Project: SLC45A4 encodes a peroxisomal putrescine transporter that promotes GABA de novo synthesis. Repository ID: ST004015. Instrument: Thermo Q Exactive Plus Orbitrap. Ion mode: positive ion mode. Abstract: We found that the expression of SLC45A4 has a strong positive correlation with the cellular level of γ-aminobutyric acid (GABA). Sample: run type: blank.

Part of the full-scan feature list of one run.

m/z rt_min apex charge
299.970 8.66 2.0e5 -
282.013 8.66 5.5e4 -
414.953 8.67 6.6e4 -
213.969 8.67 7.9e4 -
145.097 8.67 5.4e4 -
339.017 8.69 2.0e5 -
342.975 8.69 6.1e4 -
301.949 8.72 6.4e4 -
297.990 8.72 5.4e5 -
177.007 8.72 9.8e4 -
256.964 8.72 9.3e4 -
480.978 8.72 7.3e4 -
404.992 8.94 7.9e4 -
116.986 8.94 6.3e4 -
139.123 8.96 1.3e5 -
241.049 8.98 1.4e6 -
379.993 9.04 1.8e5 -
139.018 9.08 6.1e4 -
260.044 9.09 1.3e5 -
296.956 9.12 7.2e4 -
222.005 9.13 1.4e6 -
112.112 9.13 8.5e4 -
218.033 9.14 3.3e5 -
158.996 9.14 1.9e5 -
200.023 9.14 3.3e6 1
141.005 9.14 2.4e5 -
143.995 9.14 1.2e5 -
175.001 9.14 7.9e4 -
98.976 9.15 5.0e5 -
496.956 9.16 1.9e5 -
129.139 9.16 1.7e5 -
204.015 9.17 8.4e4 -
339.970 9.18 5.8e4 -
199.039 9.19 2.7e5 -
133.133 9.19 6.8e4 -
146.165 9.20 3.3e6 1
242.052 9.22 1.3e5 -
180.978 9.26 8.5e5 -
338.967 9.26 5.9e5 -
223.008 9.26 1.1e5 -
